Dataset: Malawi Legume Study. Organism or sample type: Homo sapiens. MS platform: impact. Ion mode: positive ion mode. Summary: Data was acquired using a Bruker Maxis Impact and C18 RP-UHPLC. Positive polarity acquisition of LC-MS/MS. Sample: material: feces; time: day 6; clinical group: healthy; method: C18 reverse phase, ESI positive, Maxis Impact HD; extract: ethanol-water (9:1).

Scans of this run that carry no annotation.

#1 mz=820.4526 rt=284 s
[140.997,0.212] / [148.116,0.212] / [153.008,0.182] / [185.035,0.182] /
[257.125,0.174] / [263.017,0.174] / [266.111,0.204] / [277.125,0.288] /
[289.028,0.212] / [316.966,0.197] / [343.064,0.432] / [345.924,0.227] /
[349.396,0.182] / [361.069,0.311] / [362.426,0.197] / [383.945,0.204] /
[407.101,0.220] / [413.473,0.311] / [472.118,0.220] / [525.027,0.182] /
[526.740,0.341] / [537.052,0.349] / [581.156,0.212] / [583.262,0.212] /
[626.317,0.220] / [679.033,0.333] / [692.464,0.371] / [699.433,0.204] /
[707.134,0.182] / [726.620,0.182] / [733.002,0.197] / [767.786,0.303] /
[773.738,0.197] / [781.268,0.182] / [817.274,0.182] / [820.459,1.000]

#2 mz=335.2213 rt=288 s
[80.944,0.561] / [98.973,0.683] / [105.065,0.708] / [183.019,0.634] /
[185.144,0.878] / [195.056,0.537] / [200.942,0.585] / [201.962,0.976] /
[205.007,0.732] / [215.999,0.463] / [230.895,0.659] / [235.983,0.854] /
[251.942,0.659] / [277.185,1.000] / [282.889,0.610] / [300.171,0.561] /
[306.239,0.585] / [307.301,0.585] / [331.227,0.561] / [332.217,0.537] /
[333.217,0.488]

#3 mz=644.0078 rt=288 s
[88.036,0.060] / [110.977,0.088] / [133.084,0.082] / [155.096,0.085] /
[161.022,0.071] / [179.013,0.082] / [181.025,0.068] / [204.971,0.082] /
[227.993,0.062] / [286.122,0.085] / [311.267,0.085] / [377.025,0.062] /
[389.298,0.071] / [413.984,0.091] / [454.034,0.074] / [481.248,0.062] /
[482.230,0.071] / [488.039,0.062] / [489.590,0.062] / [539.100,0.062] /
[549.384,0.065] / [552.034,0.062] / [561.049,0.085] / [561.816,0.080] /
[571.447,0.068] / [571.556,0.062] / [582.010,0.094] / [587.993,0.091] /
[596.015,0.068] / [602.020,0.131] / [602.682,0.111] / [618.004,0.065] /
[623.336,0.094] / [626.035,0.062] / [640.999,0.102] / [644.011,1.000]

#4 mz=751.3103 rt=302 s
[82.947,0.067] / [109.100,0.099] / [163.936,0.111] / [182.041,0.089] /
[213.055,0.124] / [259.047,0.067] / [264.265,0.083] / [273.986,0.076] /
[280.983,0.080] / [287.143,0.089] / [309.151,0.080] / [333.174,0.096] /
[337.194,0.083] / [349.044,0.118] / [400.047,0.080] / [405.046,0.102] /
[436.098,0.089] / [437.146,0.092] / [437.195,1.000] / [438.197,0.424] /
[439.161,0.096] / [439.199,0.124] / [443.043,0.099] / [473.023,0.111] /
[475.126,0.076] / [480.265,0.162] / [553.064,0.092] / [583.298,0.089] /
[596.772,0.105] / [609.749,0.134] / [622.032,0.089] / [642.786,0.083] /
[679.042,0.080] / [680.323,0.086] / [711.932,0.076] / [713.577,0.076]

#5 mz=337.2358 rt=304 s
[172.040,0.161] / [177.058,0.258] / [184.069,0.153] / [210.888,0.129] /
[221.034,0.153] / [264.112,0.129] / [268.156,0.153] / [271.073,0.185] /
[274.116,0.218] / [287.149,0.137] / [293.130,0.153] / [299.991,0.177] /
[302.792,0.387] / [310.928,0.210] / [317.677,0.185] / [319.194,0.137] /
[321.155,0.250] / [331.231,0.363] / [335.227,0.387] / [337.233,1.000]

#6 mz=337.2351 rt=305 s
[81.068,0.287] / [93.002,0.192] / [109.066,0.234] / [151.076,0.309] /
[170.093,0.192] / [183.108,0.192] / [224.921,0.202] / [235.102,0.213] /
[237.032,0.181] / [263.081,0.181] / [266.957,0.287] / [272.211,0.245] /
[292.974,0.202] / [301.179,0.192] / [313.917,0.223] / [317.158,0.213] /
[318.042,0.287] / [330.993,0.213] / [331.219,0.266] / [337.231,1.000]

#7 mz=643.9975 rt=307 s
[120.081,0.105] / [159.099,0.096] / [162.928,0.076] / [172.072,0.070] /
[179.976,0.061] / [181.082,0.080] / [242.976,0.102] / [287.132,0.057] /
[293.200,0.076] / [297.117,0.057] / [299.134,0.064] / [304.921,0.057] /
[306.884,0.073] / [353.008,0.064] / [376.849,0.057] / [392.166,0.067] /
[406.016,0.073] / [408.998,0.102] / [413.304,0.073] / [430.800,0.067] /
[465.217,0.057] / [507.290,0.083] / [528.084,0.073] / [540.306,0.115] /
[547.240,0.070] / [548.044,0.073] / [555.034,0.070] / [568.140,0.067] /
[577.172,0.057] / [594.366,0.070] / [600.233,0.070] / [638.984,0.057] /
[640.182,0.070] / [640.996,0.067] / [641.679,0.067] / [644.004,1.000]

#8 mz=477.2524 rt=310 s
[82.942,0.045] / [131.048,0.046] / [152.938,0.041] / [173.059,0.053] /
[223.237,0.060] / [251.158,0.051] / [265.069,0.053] / [266.122,0.051] /
[270.058,0.050] / [281.122,0.070] / [286.906,0.046] / [362.015,0.041] /
[363.232,0.048] / [391.144,0.053] / [392.870,0.063] / [395.230,0.070] /
[396.225,0.088] / [399.287,0.045] / [409.004,0.048] / [413.241,0.197] /
[416.218,0.045] / [429.495,0.048] / [431.172,0.050] / [431.242,0.281] /
[432.248,0.136] / [449.257,1.000] / [450.138,0.041] / [450.264,0.215] /
[451.265,0.134] / [458.977,0.056] / [461.306,0.041] / [463.275,0.058] /
[465.749,0.058] / [467.269,0.233] / [468.263,0.091] / [474.257,0.053]

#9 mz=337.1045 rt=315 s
[83.087,0.072] / [84.957,0.052] / [85.030,0.054] / [121.103,0.044] /
[126.059,0.079] / [145.101,0.049] / [169.066,0.049] / [184.965,0.042] /
[222.905,0.057] / [248.867,0.047] / [252.949,0.042] / [253.892,0.047] /
[267.911,0.057] / [283.057,0.077] / [294.901,0.049] / [294.967,0.042] /
[309.758,0.109] / [314.049,0.054] / [326.224,0.064] / [331.223,0.052] /
[332.207,0.057] / [337.106,1.000]

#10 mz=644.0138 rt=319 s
[174.878,0.066] / [178.993,0.048] / [207.002,0.071] / [231.047,0.063] /
[243.106,0.058] / [251.150,0.066] / [269.030,0.048] / [281.037,0.068] /
[286.959,0.058] / [299.140,0.068] / [302.841,0.053] / [337.205,0.058] /
[337.274,0.101] / [341.300,0.048] / [355.955,0.081] / [383.017,0.058] /
[406.220,0.048] / [412.815,0.058] / [420.137,0.076] / [436.835,0.051] /
[461.517,0.124] / [467.350,0.051] / [488.110,0.051] / [496.913,0.053] /
[525.345,0.061] / [538.911,0.066] / [552.046,0.063] / [573.327,0.058] /
[607.718,0.051] / [609.841,0.066] / [610.182,0.051] / [620.615,0.086] /
[624.099,0.066] / [642.147,0.101] / [642.367,0.056] / [644.010,1.000]

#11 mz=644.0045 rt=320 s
[99.987,0.070] / [164.113,0.083] / [184.091,0.121] / [200.943,0.076] /
[205.094,0.073] / [212.904,0.092] / [223.150,0.076] / [235.064,0.070] /
[251.085,0.079] / [282.080,0.086] / [307.045,0.098] / [313.159,0.105] /
[316.944,0.102] / [324.091,0.073] / [372.047,0.089] / [383.065,0.070] /
[418.104,0.076] / [446.388,0.086] / [446.841,0.095] / [463.020,0.089] /
[473.294,0.076] / [475.179,0.079] / [494.960,0.114] / [521.695,0.098] /
[547.342,0.076] / [566.164,0.146] / [590.926,0.076] / [592.220,0.117] /
[592.833,0.073] / [603.034,0.092] / [605.041,0.073] / [607.446,0.083] /
[623.294,0.089] / [640.999,0.083] / [641.376,0.073] / [644.007,1.000]

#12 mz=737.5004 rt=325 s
[136.008,0.050] / [184.074,0.287] / [188.110,0.055] / [201.013,0.040] /
[245.199,0.044] / [250.936,0.037] / [254.141,0.043] / [264.055,0.037] /
[287.069,0.034] / [306.279,0.043] / [308.039,0.054] / [346.887,0.047] /
[390.220,0.035] / [391.037,0.031] / [467.838,0.040] / [473.362,0.049] /
[511.336,0.032] / [523.190,0.040] / [524.068,0.031] / [545.232,0.037] /
[555.111,0.032] / [569.076,0.050] / [582.090,0.055] / [596.970,0.031] /
[607.249,0.031] / [625.684,0.035] / [632.154,0.037] / [676.091,0.043] /
[687.142,0.047] / [688.390,0.067] / [693.039,0.031] / [698.446,0.034] /
[701.317,0.035] / [716.013,0.038] / [734.582,0.109] / [737.499,1.000]
